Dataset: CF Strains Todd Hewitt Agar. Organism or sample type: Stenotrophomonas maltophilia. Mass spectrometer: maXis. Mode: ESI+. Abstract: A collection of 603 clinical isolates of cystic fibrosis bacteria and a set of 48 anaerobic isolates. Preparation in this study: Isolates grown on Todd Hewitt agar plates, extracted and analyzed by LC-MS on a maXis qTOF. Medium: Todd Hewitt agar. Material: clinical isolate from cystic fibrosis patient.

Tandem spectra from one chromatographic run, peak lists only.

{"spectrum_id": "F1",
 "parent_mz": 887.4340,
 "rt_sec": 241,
 "Mz": [196.1930, 201.1244, 213.1188, 226.1129, 230.1635, 244.1341, 245.1295, 326.2050, 344.1090, 344.1833, 525.2767, 545.2661, 574.3202, 588.3127, 632.2725, 689.3567, 756.3651, 765.9053, 795.4761, 869.4896, 885.4608, 887.4333],
 "abundance": [87, 138, 156, 81, 72, 88, 108, 73, 73, 109, 78, 87, 72, 72, 73, 72, 73, 88, 72, 72, 87, 999]}

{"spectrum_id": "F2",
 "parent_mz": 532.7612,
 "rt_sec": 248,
 "Mz": [114.0676, 116.0701, 117.0733, 120.0818, 169.1307, 212.1001, 226.1577, 227.1028, 229.1531, 230.1555, 259.1105, 260.1111, 263.1385, 302.1591, 358.6668, 419.2090, 428.1329, 435.2209, 440.2460, 449.2041, 458.7639, 505.2332],
 "abundance": [77, 135, 92, 96, 84, 137, 78, 186, 999, 85, 87, 84, 111, 131, 97, 83, 91, 129, 126, 99, 81, 78]}

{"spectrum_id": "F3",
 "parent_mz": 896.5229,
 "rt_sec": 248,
 "Mz": [101.0719, 204.0848, 225.1273, 230.1120, 274.0890, 296.1962, 303.1586, 331.1520, 342.1771, 344.1809, 359.1939, 428.2130, 455.2565, 583.3308, 653.4057, 698.3898, 699.3881, 700.3979, 732.3961, 781.4553, 782.4571, 896.5198],
 "abundance": [134, 104, 114, 126, 162, 158, 95, 98, 133, 708, 141, 221, 145, 162, 225, 999, 614, 301, 118, 163, 221, 280]}

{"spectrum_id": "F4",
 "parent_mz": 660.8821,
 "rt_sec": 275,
 "Mz": [116.0700, 198.1326, 213.1236, 214.1200, 227.0997, 242.1477, 254.9642, 285.1281, 296.1934, 344.1778, 345.1790, 395.2644, 407.2959, 454.2365, 463.1175, 480.9895, 486.2794, 492.3183, 496.3081, 544.7899, 583.3249, 658.1922],
 "abundance": [126, 131, 129, 124, 414, 143, 145, 143, 161, 999, 169, 218, 126, 168, 126, 127, 162, 145, 196, 140, 232, 126]}

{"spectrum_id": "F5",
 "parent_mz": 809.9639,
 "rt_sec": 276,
 "Mz": [245.1245, 302.1525, 303.1703, 320.1536, 342.1831, 345.1896, 360.1910, 361.1937, 417.7452, 455.2708, 459.2523, 503.7817, 505.2677, 546.2758, 547.2808, 637.1693, 641.9100, 645.0063, 703.9783, 741.3193, 788.3529, 807.3531],
 "abundance": [86, 160, 98, 88, 96, 88, 999, 366, 94, 93, 149, 98, 101, 100, 101, 94, 102, 88, 98, 90, 104, 130]}

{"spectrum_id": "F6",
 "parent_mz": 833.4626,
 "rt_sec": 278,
 "Mz": [128.0716, 230.1104, 235.1080, 354.9601, 358.2073, 376.2210, 384.9156, 411.2447, 427.2038, 473.2751, 474.2770, 475.2822, 486.0991, 492.3208, 514.0183, 555.0544, 572.3523, 587.0799, 708.2880, 782.3741, 798.3242, 808.0031],
 "abundance": [127, 110, 108, 102, 149, 115, 99, 107, 99, 999, 576, 141, 104, 110, 100, 118, 100, 105, 108, 105, 130, 97]}

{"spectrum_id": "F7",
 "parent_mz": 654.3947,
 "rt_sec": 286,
 "Mz": [120.0827, 171.0734, 195.1278, 199.1106, 214.1302, 229.1529, 230.1566, 245.1248, 253.1457, 263.1328, 302.1284, 308.1603, 344.1419, 397.2436, 430.5106, 455.2749, 474.0179, 496.3097, 556.1992, 583.3243, 584.3149, 650.8414],
 "abundance": [298, 155, 178, 160, 148, 999, 363, 146, 173, 176, 162, 148, 153, 160, 143, 146, 153, 215, 143, 215, 363, 238]}

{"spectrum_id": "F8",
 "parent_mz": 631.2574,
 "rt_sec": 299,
 "Mz": [86.0989, 102.0695, 143.0650, 175.0325, 213.0704, 230.1087, 266.1629, 269.0955, 281.0931, 288.0966, 299.1092, 335.0491, 354.0623, 355.1325, 368.1324, 385.1428, 386.1493, 441.1689, 442.1704, 446.8731, 449.0147, 631.2575],
 "abundance": [145, 131, 179, 155, 168, 121, 140, 130, 189, 118, 227, 128, 130, 150, 152, 342, 158, 297, 217, 125, 152, 999]}

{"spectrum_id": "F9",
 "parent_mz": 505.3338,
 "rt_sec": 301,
 "Mz": [110.0714, 123.1174, 131.0058, 162.0534, 211.9684, 248.1822, 266.1598, 290.1079, 316.0869, 316.1258, 322.9308, 327.9767, 332.2206, 349.1235, 353.0856, 379.2625, 413.2584, 413.3163, 433.2578, 440.0830, 503.6696, 505.3368],
 "abundance": [157, 138, 134, 157, 175, 136, 136, 131, 136, 150, 143, 136, 140, 159, 157, 131, 134, 136, 203, 147, 131, 999]}

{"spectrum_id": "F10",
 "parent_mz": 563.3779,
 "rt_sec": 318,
 "Mz": [80.9472, 118.0877, 151.0071, 177.1747, 201.1015, 249.1038, 256.9522, 263.1296, 282.0451, 303.0344, 309.0333, 333.0437, 353.6886, 357.0088, 393.4620, 396.9160, 399.0417, 406.2658, 414.8778, 435.0556, 461.7115, 563.3775],
 "abundance": [122, 120, 167, 118, 146, 134, 134, 141, 134, 127, 141, 150, 141, 125, 120, 127, 120, 143, 122, 125, 146, 999]}

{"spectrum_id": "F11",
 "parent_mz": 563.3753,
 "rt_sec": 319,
 "Mz": [105.0656, 131.0063, 134.0891, 160.0778, 201.1267, 207.0593, 236.0663, 252.1532, 284.1286, 306.9397, 323.0305, 354.9717, 380.9714, 419.2946, 448.3913, 466.2156, 474.4328, 496.0556, 497.8992, 523.2499, 546.2895, 563.3769],
 "abundance": [100, 133, 90, 104, 112, 100, 97, 95, 100, 102, 121, 139, 110, 117, 116, 109, 92, 97, 93, 107, 99, 999]}

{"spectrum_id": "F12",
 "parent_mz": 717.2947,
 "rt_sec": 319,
 "Mz": [165.1579, 175.0324, 245.1503, 259.1042, 269.0995, 281.0984, 291.1752, 355.1426, 362.2108, 385.1525, 430.3244, 432.2152, 441.9195, 471.1902, 482.9970, 487.1828, 527.2089, 552.7297, 568.9432, 613.2457, 635.4089, 717.2892],
 "abundance": [93, 101, 103, 136, 108, 125, 114, 99, 92, 139, 137, 95, 103, 108, 105, 95, 158, 132, 112, 172, 95, 999]}

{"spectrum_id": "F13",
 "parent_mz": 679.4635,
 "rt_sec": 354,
 "Mz": [249.9078, 299.9313, 348.0399, 350.9461, 358.0878, 367.2074, 368.1909, 383.0934, 402.8233, 425.9690, 458.0240, 462.9683, 472.8025, 487.0387, 527.8627, 546.9921, 613.0206, 622.4180, 634.4331, 652.1150, 668.7644, 679.4611],
 "abundance": [87, 95, 99, 102, 126, 76, 89, 94, 112, 76, 112, 100, 90, 79, 79, 89, 80, 94, 84, 80, 122, 999]}

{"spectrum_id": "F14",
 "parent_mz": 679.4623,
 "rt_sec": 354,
 "Mz": [131.0021, 141.1835, 149.0084, 175.0329, 176.9396, 207.0227, 330.9867, 355.1412, 367.2231, 381.0461, 395.9666, 412.9654, 422.2153, 426.1951, 433.9125, 454.1823, 463.1442, 473.3262, 484.0517, 531.1478, 661.3111, 679.4589],
 "abundance": [88, 91, 88, 129, 102, 91, 91, 88, 91, 103, 119, 100, 102, 90, 91, 105, 97, 91, 88, 100, 90, 999]}

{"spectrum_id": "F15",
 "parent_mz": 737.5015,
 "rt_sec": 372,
 "Mz": [86.0971, 117.0874, 184.0620, 211.1588, 220.2384, 226.1514, 250.1497, 268.1678, 415.9555, 437.1996, 438.1892, 444.9968, 459.2134, 465.8340, 483.0979, 524.2375, 565.1376, 567.9957, 609.0006, 641.4672, 735.1028, 737.5069],
 "abundance": [110, 139, 93, 92, 134, 110, 92, 101, 106, 322, 98, 93, 103, 98, 101, 98, 100, 105, 101, 116, 110, 999]}

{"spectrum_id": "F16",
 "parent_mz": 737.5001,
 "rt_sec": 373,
 "Mz": [129.1015, 130.9969, 176.0384, 208.9601, 217.1512, 219.8429, 228.1495, 268.1674, 284.0781, 301.2059, 364.0174, 373.2272, 437.1915, 438.1917, 439.7631, 493.0225, 535.8433, 641.0786, 656.4307, 711.7101, 733.5071, 737.4996],
 "abundance": [89, 89, 108, 135, 118, 96, 94, 104, 99, 101, 99, 101, 681, 316, 96, 96, 109, 103, 92, 91, 92, 999]}

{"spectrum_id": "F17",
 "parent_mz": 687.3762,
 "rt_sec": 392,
 "Mz": [220.0906, 246.1440, 306.0694, 317.1383, 323.1572, 334.8704, 335.1475, 336.1580, 353.1618, 356.6740, 365.1258, 369.2743, 383.1588, 406.0528, 409.1888, 409.2860, 410.1939, 411.2489, 413.2673, 574.1326, 595.3425, 596.3292],
 "abundance": [44, 43, 42, 131, 52, 45, 273, 68, 264, 48, 47, 57, 45, 42, 999, 42, 163, 54, 43, 42, 58, 44]}

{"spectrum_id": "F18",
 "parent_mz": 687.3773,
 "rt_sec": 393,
 "Mz": [59.9678, 149.0106, 206.0596, 213.2236, 225.1422, 251.1727, 317.1433, 326.1576, 335.1507, 353.1649, 354.1609, 356.1642, 378.0943, 391.1940, 393.0245, 405.7011, 409.1889, 410.1946, 413.1957, 540.2832, 595.3221, 599.3017],
 "abundance": [48, 39, 48, 37, 36, 43, 144, 38, 224, 167, 63, 36, 54, 41, 45, 45, 999, 188, 57, 44, 46, 40]}

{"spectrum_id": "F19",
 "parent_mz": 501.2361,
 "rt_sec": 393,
 "Mz": [100.9920, 130.9996, 141.0440, 176.1971, 196.1594, 241.0777, 242.0757, 297.1628, 301.1858, 311.1758, 317.1418, 319.1588, 335.1524, 335.2168, 336.1623, 336.2403, 336.2731, 353.1624, 408.1766, 409.1886, 410.1900, 441.0011],
 "abundance": [139, 117, 164, 154, 127, 139, 129, 129, 127, 117, 431, 115, 999, 123, 281, 152, 119, 783, 140, 809, 433, 125]}

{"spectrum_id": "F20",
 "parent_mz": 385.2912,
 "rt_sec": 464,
 "Mz": [109.1024, 140.0707, 149.0106, 155.9796, 177.0108, 177.1034, 200.1499, 201.1100, 222.8928, 230.0788, 253.1394, 256.2072, 289.1709, 312.9915, 323.3240, 324.3297, 325.3246, 327.0846, 341.2016, 342.1018, 383.4126, 385.2908],
 "abundance": [121, 105, 100, 93, 112, 89, 74, 68, 93, 67, 84, 70, 86, 81, 79, 279, 186, 75, 81, 68, 68, 999]}

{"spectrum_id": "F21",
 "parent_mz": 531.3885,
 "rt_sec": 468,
 "Mz": [158.0221, 174.9247, 184.9774, 188.0262, 197.1210, 199.1301, 205.9339, 214.1214, 218.1634, 222.9402, 244.8673, 279.2708, 283.2549, 291.2399, 313.8782, 327.1851, 365.1947, 380.9367, 437.1935, 474.2990, 529.1282, 531.3856],
 "abundance": [107, 105, 150, 129, 94, 92, 111, 120, 92, 94, 109, 100, 111, 113, 105, 92, 98, 109, 122, 113, 100, 999]}

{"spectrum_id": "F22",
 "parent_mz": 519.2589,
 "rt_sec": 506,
 "Mz": [204.1685, 251.0450, 252.1338, 295.2357, 307.1043, 308.0966, 362.8120, 363.1664, 363.2021, 363.9602, 369.3580, 373.1731, 394.0092, 405.2316, 433.3560, 481.2677, 502.0412, 516.3082, 516.3689, 517.3586, 517.4265, 519.2594],
 "abundance": [72, 174, 72, 72, 129, 87, 98, 89, 70, 75, 101, 101, 68, 78, 82, 87, 90, 114, 68, 184, 73, 999]}

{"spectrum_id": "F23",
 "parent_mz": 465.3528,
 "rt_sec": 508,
 "Mz": [84.0779, 139.0767, 174.0445, 176.0697, 177.0524, 199.1294, 204.0632, 217.1098, 230.0719, 242.9540, 252.0894, 311.0975, 311.2941, 353.2273, 355.3380, 368.3533, 370.8798, 393.2358, 400.2881, 460.2159, 463.3035, 465.3520],
 "abundance": [39, 41, 55, 50, 42, 48, 42, 43, 46, 44, 46, 44, 113, 103, 40, 89, 50, 41, 50, 58, 42, 999]}

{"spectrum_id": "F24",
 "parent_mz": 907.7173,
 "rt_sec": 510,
 "Mz": [205.1070, 226.9528, 274.8955, 280.1113, 331.9191, 411.8656, 418.1671, 463.3297, 463.3648, 464.0283, 464.4352, 465.2539, 465.3537, 465.5595, 466.3558, 467.2026, 467.3635, 498.6528, 519.2698, 577.5033, 646.0304, 867.5293],
 "abundance": [30, 30, 29, 28, 32, 43, 29, 29, 38, 49, 39, 27, 999, 27, 306, 29, 120, 28, 30, 38, 29, 30]}

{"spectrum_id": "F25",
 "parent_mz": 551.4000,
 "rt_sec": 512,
 "Mz": [83.0876, 131.0835, 133.0826, 143.0671, 184.8906, 192.9590, 242.8470, 274.1447, 287.1944, 288.1964, 313.1948, 320.2101, 348.1948, 376.2711, 382.1437, 388.2419, 409.2958, 464.7226, 465.3387, 466.3455, 503.3207, 513.2930],
 "abundance": [129, 105, 97, 112, 97, 101, 96, 94, 999, 103, 94, 99, 126, 99, 101, 99, 99, 131, 90, 90, 112, 116]}

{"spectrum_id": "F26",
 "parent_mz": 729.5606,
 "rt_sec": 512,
 "Mz": [54.9968, 95.0874, 98.9188, 149.1316, 232.1787, 274.1019, 371.2595, 396.2144, 397.2003, 401.2877, 427.2531, 465.3522, 466.3562, 519.2580, 563.8378, 591.5280, 685.4322, 685.5595, 686.4349, 687.4268, 688.4419, 703.4415],
 "abundance": [96, 113, 102, 96, 94, 88, 109, 91, 91, 90, 110, 709, 663, 231, 94, 240, 999, 115, 608, 512, 97, 97]}

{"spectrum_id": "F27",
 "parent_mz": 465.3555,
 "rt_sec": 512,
 "Mz": [103.1026, 119.0836, 123.1130, 176.0613, 195.0973, 218.1166, 232.1702, 233.1254, 268.7902, 274.2277, 311.3068, 335.0750, 348.6893, 353.2312, 354.2299, 355.2383, 368.3464, 389.2503, 401.7110, 412.3868, 463.3406, 465.3549],
 "abundance": [22, 29, 20, 22, 20, 20, 26, 30, 22, 26, 23, 28, 21, 131, 32, 22, 53, 26, 25, 23, 32, 999]}

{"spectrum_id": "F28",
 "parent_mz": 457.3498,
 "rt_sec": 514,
 "Mz": [97.1007, 113.0932, 134.9587, 157.0542, 184.8858, 189.0173, 211.1244, 214.1741, 256.2646, 277.2186, 277.2715, 280.1157, 287.2036, 290.1489, 299.0749, 333.2146, 338.8448, 341.2936, 369.3708, 391.2258, 407.9108, 457.3513],
 "abundance": [106, 113, 149, 125, 117, 147, 91, 119, 111, 91, 119, 121, 85, 85, 94, 128, 153, 123, 100, 136, 85, 999]}

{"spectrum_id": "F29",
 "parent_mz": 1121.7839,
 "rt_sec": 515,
 "Mz": [140.0755, 266.3255, 296.7588, 337.3935, 462.1435, 463.2981, 465.3547, 465.4743, 466.3560, 467.3563, 470.8769, 541.0621, 551.4371, 678.4078, 679.4202, 679.5231, 680.4247, 682.4307, 708.2004, 796.7492, 1041.0275, 1077.6019],
 "abundance": [63, 53, 62, 62, 59, 67, 999, 53, 215, 81, 62, 54, 58, 62, 634, 53, 289, 64, 59, 59, 56, 59]}

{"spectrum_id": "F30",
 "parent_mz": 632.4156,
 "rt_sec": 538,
 "Mz": [132.1057, 151.0978, 153.0565, 301.2054, 348.1394, 351.1068, 371.2456, 423.2577, 460.2727, 461.2687, 480.5810, 517.2434, 520.2871, 520.3705, 572.3928, 573.3907, 576.3854, 587.0870, 588.4654, 629.4167, 630.4023, 632.4166],
 "abundance": [118, 130, 132, 130, 142, 122, 140, 130, 232, 282, 132, 154, 210, 136, 190, 166, 302, 122, 146, 198, 204, 999]}

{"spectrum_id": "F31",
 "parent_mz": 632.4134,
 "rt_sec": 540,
 "Mz": [156.0468, 177.0876, 215.1236, 258.8265, 270.0140, 271.1127, 301.2056, 308.1425, 348.1440, 389.2427, 422.2602, 460.2637, 463.2297, 483.3652, 520.2884, 520.4763, 521.2956, 572.3921, 573.3911, 574.4003, 618.3880, 632.4130],
 "abundance": [162, 126, 121, 126, 139, 123, 285, 215, 123, 135, 126, 456, 126, 141, 173, 128, 126, 231, 173, 191, 123, 999]}

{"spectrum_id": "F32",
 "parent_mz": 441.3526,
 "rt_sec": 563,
 "Mz": [80.9470, 95.0078, 97.0278, 107.9664, 109.0598, 124.1138, 135.1175, 186.1387, 215.0702, 228.1342, 248.0844, 257.1363, 277.1777, 295.2198, 301.0572, 342.3397, 374.2298, 395.3005, 396.3882, 400.7173, 401.2953, 441.3514],
 "abundance": [91, 97, 130, 134, 130, 144, 89, 126, 87, 146, 97, 95, 85, 128, 124, 85, 95, 114, 89, 100, 89, 999]}

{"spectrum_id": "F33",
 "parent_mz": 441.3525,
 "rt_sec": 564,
 "Mz": [84.0762, 131.0881, 140.0774, 160.0097, 208.7934, 242.8552, 252.1560, 261.2395, 266.2208, 269.1709, 278.0689, 285.8129, 289.2546, 290.2529, 355.3160, 399.2433, 403.2134, 435.7058, 438.4280, 439.2068, 439.2443, 441.3537],
 "abundance": [53, 78, 65, 80, 73, 49, 49, 56, 68, 76, 53, 45, 91, 60, 58, 54, 69, 45, 56, 53, 50, 999]}

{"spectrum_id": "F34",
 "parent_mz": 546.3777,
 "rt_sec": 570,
 "Mz": [85.0271, 121.0682, 137.0588, 157.1240, 167.0639, 183.0641, 192.8963, 207.0656, 234.1527, 243.2126, 255.0791, 299.1370, 339.2476, 377.1965, 432.2370, 434.2547, 435.2520, 490.3070, 491.3131, 543.4224, 544.3596, 546.3752],
 "abundance": [102, 103, 107, 103, 121, 231, 113, 110, 118, 110, 120, 113, 108, 199, 128, 205, 98, 98, 103, 169, 212, 999]}

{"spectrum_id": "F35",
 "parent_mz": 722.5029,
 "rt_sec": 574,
 "Mz": [95.0854, 117.0915, 123.1171, 272.1635, 293.1729, 312.2877, 389.2454, 495.2652, 496.2574, 551.3241, 552.3292, 575.3810, 577.5071, 607.3896, 608.3835, 663.4502, 664.4489, 685.4320, 685.5170, 686.4333, 703.4485, 718.4451],
 "abundance": [31, 33, 37, 32, 33, 32, 50, 103, 46, 67, 40, 33, 39, 45, 98, 67, 31, 999, 46, 206, 37, 34]}

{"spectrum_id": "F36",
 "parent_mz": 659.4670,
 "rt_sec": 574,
 "Mz": [117.0958, 151.0727, 269.8661, 299.6724, 350.9899, 359.0241, 390.0850, 402.2758, 404.2879, 430.2744, 439.2066, 440.1989, 469.3150, 495.2629, 499.1192, 551.3233, 591.3842, 601.3655, 607.3903, 608.4133, 656.4490, 659.4680],
 "abundance": [103, 142, 101, 120, 103, 116, 109, 105, 121, 103, 169, 123, 110, 999, 120, 598, 118, 105, 423, 105, 112, 811]}

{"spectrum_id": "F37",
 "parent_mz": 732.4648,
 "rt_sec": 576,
 "Mz": [87.0589, 119.0834, 121.0985, 135.0046, 149.1512, 161.1334, 176.1283, 184.0700, 242.0693, 264.0944, 286.1529, 288.1572, 307.1995, 324.1928, 592.5366, 607.3836, 672.4343, 687.4376, 688.4476, 729.4769, 730.7287, 732.4673],
 "abundance": [115, 131, 127, 120, 113, 111, 108, 265, 111, 120, 115, 126, 108, 201, 301, 115, 199, 222, 289, 124, 118, 999]}

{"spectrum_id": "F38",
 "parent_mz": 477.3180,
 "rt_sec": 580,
 "Mz": [121.0985, 137.0989, 153.0543, 162.0533, 173.0054, 181.0857, 203.1108, 225.0108, 235.0534, 242.1652, 305.1661, 311.2953, 316.0726, 323.1878, 365.1942, 366.1920, 421.2754, 424.2511, 441.1928, 474.3450, 475.3209, 477.3184],
 "abundance": [90, 90, 383, 87, 93, 101, 106, 146, 92, 87, 93, 239, 108, 127, 453, 204, 98, 101, 89, 90, 103, 999]}

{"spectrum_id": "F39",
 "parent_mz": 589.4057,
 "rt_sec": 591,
 "Mz": [149.0229, 176.1894, 193.1254, 197.1137, 199.0800, 199.0996, 199.1299, 200.1340, 245.1478, 285.8072, 311.2849, 336.9848, 360.2205, 371.2110, 378.2272, 404.2654, 413.2642, 439.8502, 459.3311, 565.3749, 587.4211, 587.5230],
 "abundance": [118, 125, 108, 120, 116, 140, 999, 95, 113, 92, 95, 111, 101, 85, 92, 99, 512, 99, 114, 118, 94, 101]}

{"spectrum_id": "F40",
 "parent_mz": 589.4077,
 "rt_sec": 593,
 "Mz": [121.0637, 127.0325, 162.0485, 177.0770, 184.1108, 193.8139, 197.1101, 199.1281, 200.1318, 226.1218, 229.2113, 286.1501, 287.1463, 320.8695, 377.1945, 413.2756, 414.2711, 419.3117, 565.3794, 587.4886, 587.5574, 589.4034],
 "abundance": [82, 71, 72, 71, 81, 73, 162, 999, 229, 77, 91, 73, 71, 76, 70, 94, 142, 71, 89, 111, 76, 81]}

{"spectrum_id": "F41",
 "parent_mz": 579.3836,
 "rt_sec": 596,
 "Mz": [113.0570, 121.0984, 133.0827, 181.9507, 190.0623, 195.1033, 211.0907, 284.8154, 285.8233, 296.9225, 360.2346, 363.2974, 440.2368, 465.2469, 467.2645, 476.7304, 485.9549, 521.3008, 530.3311, 576.4290, 577.3707, 579.3839],
 "abundance": [107, 129, 117, 105, 140, 122, 97, 104, 97, 107, 105, 102, 100, 138, 209, 102, 100, 212, 119, 117, 357, 999]}

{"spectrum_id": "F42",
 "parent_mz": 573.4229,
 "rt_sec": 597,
 "Mz": [80.9509, 107.0826, 158.0173, 176.0709, 202.8478, 219.1065, 221.1113, 225.0738, 247.1085, 248.0856, 248.1218, 249.0885, 296.8993, 297.0535, 331.2320, 360.2161, 459.9069, 460.2672, 461.2987, 461.3410, 463.3024, 573.4223],
 "abundance": [134, 113, 99, 102, 97, 142, 109, 117, 177, 168, 252, 99, 112, 97, 155, 230, 104, 203, 233, 123, 123, 999]}

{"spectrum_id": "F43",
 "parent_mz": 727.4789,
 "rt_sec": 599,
 "Mz": [115.0764, 145.0845, 156.0964, 195.0141, 200.1218, 201.1130, 203.1254, 233.1805, 255.1536, 331.1493, 345.7223, 380.1887, 489.4901, 507.6979, 562.3872, 598.0326, 685.0620, 685.4369, 686.4396, 687.4437, 688.4430, 727.4713],
 "abundance": [140, 132, 136, 142, 150, 118, 122, 144, 186, 136, 124, 156, 124, 126, 136, 140, 142, 999, 380, 188, 180, 312]}

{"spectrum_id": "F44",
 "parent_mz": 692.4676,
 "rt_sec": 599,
 "Mz": [87.0422, 130.0840, 190.9073, 200.1241, 228.0903, 250.1430, 256.1462, 289.2007, 387.2321, 390.9967, 392.4722, 396.2779, 610.4725, 628.7364, 632.4449, 633.4524, 645.4248, 689.4520, 689.5168, 690.4529, 690.5173, 692.4676],
 "abundance": [175, 127, 123, 129, 248, 137, 189, 121, 121, 127, 125, 137, 137, 125, 633, 133, 131, 201, 999, 215, 332, 681]}

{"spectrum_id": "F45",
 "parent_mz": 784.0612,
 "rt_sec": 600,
 "Mz": [87.0439, 117.0902, 165.9225, 186.1190, 191.1299, 203.1191, 215.1418, 233.1759, 233.2159, 244.1644, 245.1657, 264.9963, 302.2101, 302.7086, 316.2031, 340.7347, 450.0806, 469.3067, 525.3708, 545.3835, 546.6238, 782.1688],
 "abundance": [329, 999, 263, 289, 302, 267, 833, 692, 272, 451, 276, 302, 254, 302, 289, 267, 259, 267, 285, 359, 259, 285]}

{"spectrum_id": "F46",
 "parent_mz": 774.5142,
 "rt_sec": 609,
 "Mz": [185.8681, 186.1265, 236.1797, 260.1616, 288.1677, 334.1655, 335.1646, 352.1836, 371.2335, 381.2125, 391.1508, 396.1678, 409.2445, 419.2096, 521.3560, 602.3516, 696.5074, 714.4832, 771.4973, 772.0043, 772.4995, 774.5160],
 "abundance": [80, 66, 74, 85, 73, 111, 104, 73, 65, 81, 72, 65, 96, 64, 65, 68, 66, 100, 84, 68, 116, 999]}

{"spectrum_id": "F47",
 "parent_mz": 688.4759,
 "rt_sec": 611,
 "Mz": [105.0569, 147.1090, 177.1055, 233.0761, 251.0921, 271.1150, 273.2073, 291.1382, 295.0958, 308.1472, 345.1042, 429.2786, 552.5000, 574.3282, 576.3475, 577.3568, 603.8054, 632.4462, 685.4336, 686.1111, 686.4453, 688.4717],
 "abundance": [102, 98, 105, 129, 143, 98, 115, 102, 101, 150, 104, 129, 134, 124, 229, 272, 108, 185, 359, 107, 349, 999]}

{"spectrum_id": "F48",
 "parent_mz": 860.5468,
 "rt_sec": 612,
 "Mz": [149.0544, 195.0002, 215.1410, 291.2198, 310.8324, 316.1897, 378.1796, 415.1759, 469.3638, 471.2388, 471.3039, 475.3998, 516.8903, 528.3147, 531.3032, 545.0135, 559.0159, 693.5798, 742.4900, 857.5839, 858.5228, 860.5527],
 "abundance": [134, 125, 175, 152, 136, 131, 131, 448, 145, 295, 152, 148, 141, 159, 143, 161, 143, 145, 129, 152, 330, 999]}

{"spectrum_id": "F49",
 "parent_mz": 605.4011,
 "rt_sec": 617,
 "Mz": [151.0799, 166.0939, 177.1213, 184.8914, 207.0659, 225.0702, 261.1814, 371.1710, 378.1278, 381.1698, 382.2988, 385.3990, 490.3065, 493.2774, 493.3309, 493.3986, 495.2919, 546.3813, 600.0299, 602.4393, 603.4053, 605.4010],
 "abundance": [105, 91, 101, 91, 136, 179, 110, 114, 99, 122, 102, 102, 131, 142, 101, 167, 101, 93, 118, 220, 247, 999]}

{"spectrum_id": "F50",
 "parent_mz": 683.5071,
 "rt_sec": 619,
 "Mz": [133.1030, 145.0855, 157.0957, 181.9475, 200.1152, 216.1324, 251.0882, 286.1687, 288.2035, 306.1348, 306.1591, 308.1483, 309.1544, 380.2038, 424.7288, 462.2094, 471.3232, 483.0130, 514.3193, 519.3701, 574.3347, 628.4424],
 "abundance": [197, 288, 219, 229, 216, 213, 194, 191, 191, 370, 194, 999, 207, 307, 200, 207, 191, 210, 247, 417, 241, 294]}

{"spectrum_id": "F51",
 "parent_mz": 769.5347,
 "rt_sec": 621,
 "Mz": [175.0308, 184.7775, 226.9526, 237.1276, 249.1101, 268.9400, 334.1631, 350.1978, 392.3271, 408.3159, 421.2482, 423.2610, 430.2870, 431.2986, 477.3159, 545.3890, 569.3907, 575.4109, 602.4344, 629.0278, 712.4691, 769.5371],
 "abundance": [245, 146, 155, 135, 146, 155, 195, 133, 135, 168, 181, 146, 197, 138, 188, 149, 135, 149, 393, 135, 278, 999]}

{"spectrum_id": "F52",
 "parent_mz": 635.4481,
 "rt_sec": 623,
 "Mz": [87.0459, 139.0747, 282.2786, 400.7229, 412.9604, 419.2292, 419.2906, 441.3013, 509.4545, 521.2984, 522.3281, 524.3126, 554.2078, 554.3903, 566.2958, 578.4473, 617.0873, 632.4635, 633.3412, 633.4354, 633.5714, 635.4489],
 "abundance": [128, 110, 119, 108, 119, 186, 110, 115, 106, 180, 128, 135, 106, 114, 112, 159, 106, 114, 114, 364, 115, 999]}

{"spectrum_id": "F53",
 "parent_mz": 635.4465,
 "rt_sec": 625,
 "Mz": [118.0853, 122.1001, 132.9840, 188.0313, 199.1297, 249.9291, 253.0976, 307.0961, 334.2921, 345.0266, 363.1778, 459.2958, 467.2044, 469.3969, 519.9667, 521.3110, 523.3220, 567.8382, 616.4594, 633.4351, 633.5654, 635.4523],
 "abundance": [115, 117, 147, 140, 138, 117, 117, 113, 111, 130, 105, 115, 186, 115, 113, 174, 142, 128, 121, 769, 117, 999]}

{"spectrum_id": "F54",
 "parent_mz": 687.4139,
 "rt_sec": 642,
 "Mz": [85.0982, 157.1208, 175.0269, 175.0558, 181.0827, 181.1282, 184.8932, 200.9516, 227.9541, 243.9375, 279.1638, 305.2315, 333.0717, 420.9971, 464.3366, 495.3156, 495.3554, 514.9648, 684.9241, 685.3533, 685.4380, 687.4152],
 "abundance": [129, 98, 92, 115, 108, 109, 114, 91, 98, 95, 98, 91, 100, 89, 92, 88, 94, 101, 92, 97, 260, 999]}

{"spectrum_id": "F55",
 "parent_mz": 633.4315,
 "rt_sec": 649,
 "Mz": [90.9760, 107.9687, 149.0589, 158.9623, 160.0300, 175.0283, 219.0567, 293.1868, 316.0548, 409.1881, 430.1388, 448.2313, 461.2795, 521.3043, 522.3122, 523.3173, 574.3378, 594.3811, 631.3956, 631.4488, 631.5304, 633.4307],
 "abundance": [112, 115, 116, 101, 103, 155, 101, 112, 106, 149, 110, 129, 110, 947, 124, 172, 103, 184, 198, 112, 103, 999]}

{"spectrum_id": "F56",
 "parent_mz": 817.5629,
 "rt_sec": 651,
 "Mz": [127.0367, 175.1350, 200.1242, 223.1002, 247.1182, 255.1895, 293.1715, 320.1514, 323.1106, 369.1398, 528.7391, 554.8910, 589.3754, 645.3981, 649.3806, 761.5235, 814.1749, 814.5375, 815.0355, 815.5417, 816.0392, 817.5679],
 "abundance": [157, 152, 148, 148, 164, 159, 143, 192, 148, 145, 143, 138, 141, 141, 141, 141, 141, 999, 396, 394, 410, 943]}

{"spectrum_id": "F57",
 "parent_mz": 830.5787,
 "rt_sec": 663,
 "Mz": [87.0446, 106.9635, 116.1540, 226.9504, 251.1357, 267.2549, 302.9697, 304.1491, 332.1507, 334.1604, 335.1722, 345.1985, 352.1676, 362.9279, 532.9602, 556.8622, 658.6772, 770.5464, 771.5401, 795.5565, 828.5667, 830.5786],
 "abundance": [115, 85, 82, 177, 95, 106, 86, 95, 152, 191, 86, 88, 112, 85, 86, 83, 88, 102, 106, 92, 243, 999]}

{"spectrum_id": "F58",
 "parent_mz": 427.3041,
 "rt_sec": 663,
 "Mz": [109.1000, 135.0006, 157.0845, 158.9621, 162.0489, 177.0437, 184.8862, 215.0541, 226.9504, 273.7153, 288.2463, 292.9704, 312.2966, 357.1491, 371.1888, 372.4308, 391.2072, 425.2198, 425.2850, 425.3162, 425.3618, 427.3041],
 "abundance": [86, 160, 74, 110, 122, 89, 72, 93, 156, 71, 89, 82, 97, 72, 107, 81, 81, 74, 72, 89, 100, 999]}

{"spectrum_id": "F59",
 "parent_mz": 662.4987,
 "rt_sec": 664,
 "Mz": [130.0827, 133.0890, 179.1472, 191.9400, 312.0301, 324.8917, 336.1740, 337.1609, 400.2598, 401.1392, 439.2266, 443.4991, 510.5699, 511.5753, 545.3314, 550.3694, 551.3645, 552.4153, 614.2743, 616.9872, 659.4998, 662.5023],
 "abundance": [128, 149, 117, 130, 146, 119, 119, 130, 130, 140, 126, 142, 286, 203, 135, 279, 117, 176, 151, 130, 119, 999]}

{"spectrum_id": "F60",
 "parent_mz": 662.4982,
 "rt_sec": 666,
 "Mz": [56.9947, 176.0656, 186.0502, 216.9168, 226.9536, 242.2898, 322.2033, 439.1965, 465.3456, 510.5638, 510.8123, 525.8380, 530.2051, 550.3695, 550.4395, 551.3718, 552.1431, 552.4094, 566.4681, 603.4178, 604.7137, 662.4988],
 "abundance": [75, 90, 57, 63, 62, 57, 57, 57, 58, 96, 58, 70, 59, 167, 67, 178, 70, 61, 58, 65, 66, 999]}

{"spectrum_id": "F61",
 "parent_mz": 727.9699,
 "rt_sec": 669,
 "Mz": [107.0740, 114.1525, 132.0961, 216.1622, 234.1793, 239.0916, 286.9839, 294.1319, 300.1374, 312.1401, 314.0222, 342.8001, 391.2768, 395.2418, 398.1956, 563.2623, 656.8536, 685.4424, 686.4474, 717.8596, 720.4932, 727.9697],
 "abundance": [338, 360, 360, 344, 322, 370, 328, 719, 370, 333, 428, 328, 455, 370, 338, 344, 344, 999, 534, 360, 333, 634]}

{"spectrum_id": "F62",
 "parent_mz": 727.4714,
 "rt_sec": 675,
 "Mz": [87.0479, 119.0843, 191.1275, 203.1195, 218.9188, 226.9446, 235.1634, 294.1289, 362.9194, 400.2300, 420.8869, 512.3588, 608.5252, 662.3792, 678.8267, 683.9745, 685.4340, 686.4374, 686.5452, 688.4634, 693.9617, 727.4642],
 "abundance": [360, 330, 315, 355, 330, 405, 430, 999, 325, 380, 400, 335, 295, 295, 295, 410, 405, 400, 310, 320, 330, 864]}

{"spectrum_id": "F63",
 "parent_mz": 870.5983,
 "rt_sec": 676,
 "Mz": [87.0431, 99.0811, 117.0911, 132.1030, 134.1191, 145.0833, 200.1211, 203.1260, 226.9492, 244.1646, 255.1610, 258.1646, 287.1761, 316.1998, 330.7473, 371.8270, 407.3400, 457.2707, 461.3053, 563.3995, 732.9695, 829.0016],
 "abundance": [708, 394, 394, 648, 406, 666, 999, 848, 902, 406, 448, 799, 412, 400, 509, 502, 394, 369, 400, 406, 375, 472]}
